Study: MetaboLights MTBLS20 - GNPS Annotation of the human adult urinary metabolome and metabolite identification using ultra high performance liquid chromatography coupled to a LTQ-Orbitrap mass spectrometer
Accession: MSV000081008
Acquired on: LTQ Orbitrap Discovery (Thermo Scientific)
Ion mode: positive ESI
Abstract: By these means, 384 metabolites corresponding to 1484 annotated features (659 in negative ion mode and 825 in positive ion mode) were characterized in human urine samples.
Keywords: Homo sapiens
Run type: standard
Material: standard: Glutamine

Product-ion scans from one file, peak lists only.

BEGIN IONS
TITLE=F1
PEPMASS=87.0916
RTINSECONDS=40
87.0913 100
87.0611 4
87.0548 14
87.0436 8
86.0492 5
END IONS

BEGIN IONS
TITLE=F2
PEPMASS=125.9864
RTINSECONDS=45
125.9861 56
84.9595 100
END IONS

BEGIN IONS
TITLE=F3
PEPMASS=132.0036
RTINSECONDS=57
132.0033 100
120.0264 2
114.0910 4
108.1387 2
104.0082 10
88.0135 19
86.0958 3
86.0722 2
86.0483 3
86.0252 2
END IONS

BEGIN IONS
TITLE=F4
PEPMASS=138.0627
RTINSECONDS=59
106.0410 33
97.0357 100
86.0497 5
END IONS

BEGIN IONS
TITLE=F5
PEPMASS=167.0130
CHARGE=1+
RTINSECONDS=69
167.0126 16
125.9861 100
84.9595 35
END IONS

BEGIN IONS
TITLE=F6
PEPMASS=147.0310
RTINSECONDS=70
147.0306 100
130.0495 11
124.0147 10
106.0041 66
END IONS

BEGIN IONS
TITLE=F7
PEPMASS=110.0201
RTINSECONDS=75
106.0120 17
89.0470 15
82.9964 100
82.0138 16
77.9987 29
71.9859 11
68.9932 13
66.0188 46
END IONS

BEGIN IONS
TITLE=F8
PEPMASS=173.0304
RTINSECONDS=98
173.0301 14
132.0034 100
END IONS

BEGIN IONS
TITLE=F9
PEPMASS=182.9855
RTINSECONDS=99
161.0639 5
141.9585 100
97.9684 13
END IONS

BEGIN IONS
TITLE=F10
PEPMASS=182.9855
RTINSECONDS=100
141.9584 100
97.9687 12
86.0473 4
60.9985 5
END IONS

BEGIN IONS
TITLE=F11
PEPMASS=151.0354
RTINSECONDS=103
151.0349 54
110.0084 100
89.0595 9
END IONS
